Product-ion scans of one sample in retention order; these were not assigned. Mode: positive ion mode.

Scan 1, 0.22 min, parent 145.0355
strong (>30%): 84.9600 122.0194
medium (5-30%): 102.9705 116.9726 118.9677 119.9755 120.9811 121.9665 128.0200
weak (<5%): 116.9657

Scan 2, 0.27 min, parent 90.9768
strong (>30%): 56.9652
medium (5-30%): 79.0180 88.0234

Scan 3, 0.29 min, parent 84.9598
strong (>30%): 56.9653 84.9600
medium (5-30%): 71.9522

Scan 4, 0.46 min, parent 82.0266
strong (>30%): 56.9653
medium (5-30%): 60.9582 71.0294
weak (<5%): 74.9757

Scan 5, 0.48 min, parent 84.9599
strong (>30%): 56.9653 84.9600
medium (5-30%): 71.9522

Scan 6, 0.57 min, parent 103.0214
strong (>30%): 56.9653 84.9599
medium (5-30%): 71.0732
weak (<5%): 58.0656 71.9521 72.0810

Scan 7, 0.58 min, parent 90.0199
strong (>30%): 56.9652
medium (5-30%): 79.0181 88.0234
weak (<5%): 60.9582

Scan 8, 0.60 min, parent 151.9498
strong (>30%): 107.9601
medium (5-30%): 86.9930 100.0246 105.0036 108.9614 118.0351 123.0141 128.0196 129.0207 132.9985 137.9839 146.0302
weak (<5%): 88.9528 106.0041

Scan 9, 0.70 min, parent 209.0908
strong (>30%): 80.9482 82.9452 209.0909
medium (5-30%): 90.9771 150.0142 167.0823

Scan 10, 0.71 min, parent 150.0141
strong (>30%): 62.9821 120.0035 150.0140
medium (5-30%): 84.9600 90.9035
weak (<5%): 72.0446 80.9481 84.0448 102.9695 131.9300 132.0547 132.0654

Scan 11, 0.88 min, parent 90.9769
strong (>30%): 56.9652
medium (5-30%): 79.0181 88.0233
weak (<5%): 72.0810 72.9374

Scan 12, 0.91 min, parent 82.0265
strong (>30%): 56.9652 76.5153
medium (5-30%): 60.9581 67.5102
weak (<5%): 58.5757 78.5119 79.5567

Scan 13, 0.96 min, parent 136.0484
strong (>30%): 93.0741
medium (5-30%): 55.9349 72.9374 90.9479 94.0773 108.9587
weak (<5%): 70.0655 97.0078 118.9425 119.0163 125.9611 136.0488

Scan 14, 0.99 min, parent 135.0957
strong (>30%): 93.0740 97.0078 135.0958
medium (5-30%): 55.9348 72.9374 90.0746 90.9479 125.0027 125.9610
weak (<5%): 73.0650 78.9971 88.0217 106.9633

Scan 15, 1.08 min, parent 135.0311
strong (>30%): 55.9348 97.0077 125.0027
medium (5-30%): 56.9653 72.9373 73.0652 88.9527 90.0159 90.9481 93.0741 108.9588 116.9861 117.0199 125.9611

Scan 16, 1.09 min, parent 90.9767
strong (>30%): 56.9652
medium (5-30%): 79.0180 88.0233

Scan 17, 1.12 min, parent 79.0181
strong (>30%): 56.9652 67.5102 76.5154
weak (<5%): 58.5050 79.0180

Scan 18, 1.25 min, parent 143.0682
strong (>30%): 84.9599
medium (5-30%): 56.9426 72.9374 90.9479 102.9704 113.9639 116.9728 117.9798 120.9811 131.9745 143.0681
weak (<5%): 56.9652 114.9660 132.9760

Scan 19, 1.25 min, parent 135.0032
strong (>30%): 55.9348 97.0078 135.0030
medium (5-30%): 58.0622 62.9822 72.9374 88.0393 88.9527 90.9480 93.0739 125.0028
weak (<5%): 104.9569

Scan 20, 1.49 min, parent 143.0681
strong (>30%): 84.9599
medium (5-30%): 56.9427 72.9373 90.9478 102.9705 113.9639 116.9724 120.9811 131.9745
weak (<5%): 56.9653 108.9586 114.9654 117.9798 132.9767

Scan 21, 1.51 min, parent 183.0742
strong (>30%): 113.9640 131.9745
medium (5-30%): 72.9373 90.9478 141.9588 159.9694
weak (<5%): 56.9426 97.9687 115.9797 132.9589 155.9753

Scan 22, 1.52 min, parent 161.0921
strong (>30%): 84.9599 113.9638 117.9799 131.9744
medium (5-30%): 56.9425 72.9373 90.9478 102.9703 114.9653 116.9721 118.0653 132.9673 132.9767 133.9739

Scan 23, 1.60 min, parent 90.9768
strong (>30%): 56.9652
medium (5-30%): 79.0181 88.0234

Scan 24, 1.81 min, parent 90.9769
strong (>30%): 56.9652
medium (5-30%): 79.0181 88.0233
weak (<5%): 72.9373 74.9756

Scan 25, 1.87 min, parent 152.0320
strong (>30%): 97.0078 125.0030
medium (5-30%): 51.0732 84.0450 88.9528 102.9487 106.9924 107.9607

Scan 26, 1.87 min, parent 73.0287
strong (>30%): 73.0286
medium (5-30%): 55.0547
weak (<5%): 50.0725 50.1344 50.9098

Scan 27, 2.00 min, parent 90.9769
strong (>30%): 56.9652
medium (5-30%): 79.0181 88.0234
weak (<5%): 74.9756

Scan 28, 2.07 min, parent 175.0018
strong (>30%): 72.0811 125.0026
medium (5-30%): 84.9598 88.0214 130.0321 151.9375 154.8859

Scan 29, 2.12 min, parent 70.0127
strong (>30%): 56.9652 67.5101
weak (<5%): 58.5051

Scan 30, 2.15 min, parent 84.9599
strong (>30%): 56.9653 84.9599
medium (5-30%): 71.9521

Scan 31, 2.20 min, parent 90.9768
strong (>30%): 56.9652
medium (5-30%): 79.0180 88.0234
weak (<5%): 72.9374 74.9756 77.0171

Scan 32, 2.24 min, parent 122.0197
strong (>30%): 84.9599 122.0195
medium (5-30%): 56.9653 97.0079 102.9705 105.0037
weak (<5%): 61.0402 62.9295 65.9853 68.9679 79.0545 99.9520 109.8999

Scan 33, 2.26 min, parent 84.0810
strong (>30%): 56.9652
medium (5-30%): 71.9522
weak (<5%): 84.0810

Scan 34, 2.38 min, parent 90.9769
strong (>30%): 56.9652
medium (5-30%): 79.0180 88.0233

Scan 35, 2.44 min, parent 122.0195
strong (>30%): 84.9600 102.9706 122.0195
medium (5-30%): 56.9653 97.0080
weak (<5%): 75.9012 79.0546 88.0235 105.0039

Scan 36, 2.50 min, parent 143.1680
strong (>30%): 84.9599
medium (5-30%): 102.9705 116.9723 120.9811
weak (<5%): 56.9651 117.9799 126.0553 132.9766 138.9919 143.1684

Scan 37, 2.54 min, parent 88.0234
strong (>30%): 56.9652
medium (5-30%): 70.0653 79.0179 88.0233

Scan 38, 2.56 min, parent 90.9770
strong (>30%): 56.9652
medium (5-30%): 79.0180 88.0233
weak (<5%): 72.9374 74.9755

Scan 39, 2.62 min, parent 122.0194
strong (>30%): 84.9599 122.0195
medium (5-30%): 56.9652 61.0400 79.0545 97.0077 102.9705
weak (<5%): 105.0031

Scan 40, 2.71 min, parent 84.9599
strong (>30%): 56.9652 84.9599
medium (5-30%): 71.9521

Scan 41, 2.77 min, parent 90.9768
strong (>30%): 56.9652
medium (5-30%): 79.0181 88.0234

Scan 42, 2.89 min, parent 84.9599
strong (>30%): 56.9652 84.9599
medium (5-30%): 71.9521

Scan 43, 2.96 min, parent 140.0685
strong (>30%): 74.0966 116.9663 121.0399 140.0685
medium (5-30%): 80.9452 111.9686 114.0892 122.0434
weak (<5%): 54.9474 70.9421 88.9527 93.0448 117.9663 129.9794

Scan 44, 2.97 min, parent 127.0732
strong (>30%): 84.9599 99.0035 127.0731
medium (5-30%): 84.0810 97.0080 100.0248 118.0352

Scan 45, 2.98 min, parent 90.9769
strong (>30%): 56.9653
medium (5-30%): 79.0181 88.0234
weak (<5%): 74.9757

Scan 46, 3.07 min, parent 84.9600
strong (>30%): 56.9653 84.9600
medium (5-30%): 71.9522

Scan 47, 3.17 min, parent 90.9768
strong (>30%): 56.9652
medium (5-30%): 79.0181 88.0234

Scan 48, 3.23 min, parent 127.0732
strong (>30%): 84.9600 99.0036
medium (5-30%): 56.9653 84.0811 86.9929 97.0081 100.0246 102.9704 105.0035 118.0354 120.9809 123.0141
weak (<5%): 68.9524 85.9631

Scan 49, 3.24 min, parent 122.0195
strong (>30%): 84.9600 122.0195
medium (5-30%): 56.9652 97.0079 102.9707 105.0035
weak (<5%): 62.9295 79.0545 99.0033

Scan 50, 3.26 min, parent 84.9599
strong (>30%): 56.9652 84.9599
medium (5-30%): 71.9521

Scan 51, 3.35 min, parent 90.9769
strong (>30%): 56.9653
medium (5-30%): 79.0181 88.0235
weak (<5%): 74.9757

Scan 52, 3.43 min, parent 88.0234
strong (>30%): 56.9653
medium (5-30%): 79.0182 88.0235
weak (<5%): 70.0653

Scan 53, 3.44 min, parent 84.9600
strong (>30%): 56.9653 84.9599
medium (5-30%): 71.9521

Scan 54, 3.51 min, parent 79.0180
strong (>30%): 56.9653 67.5102 76.5154
weak (<5%): 58.5050 79.0180

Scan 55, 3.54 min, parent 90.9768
strong (>30%): 56.9652
medium (5-30%): 79.0180 88.0233
weak (<5%): 74.9756

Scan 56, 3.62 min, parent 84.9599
strong (>30%): 56.9652 84.9598
medium (5-30%): 71.9521

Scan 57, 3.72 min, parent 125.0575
strong (>30%): 84.9599
medium (5-30%): 56.9653 97.0078 102.9705 120.9811
weak (<5%): 102.9485

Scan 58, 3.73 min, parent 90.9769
strong (>30%): 56.9653
medium (5-30%): 79.0181 88.0233
weak (<5%): 72.9375

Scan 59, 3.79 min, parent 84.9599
strong (>30%): 56.9652 84.9598
medium (5-30%): 71.9520

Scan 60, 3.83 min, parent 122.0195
strong (>30%): 84.9599 122.0195
medium (5-30%): 56.9653 79.0545 97.0079 102.9707
weak (<5%): 61.0399 62.9295 86.9561 105.0037

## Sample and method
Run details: method: positive mode, data-dependent MS2, Q Exactive; run type: pooled QC
Data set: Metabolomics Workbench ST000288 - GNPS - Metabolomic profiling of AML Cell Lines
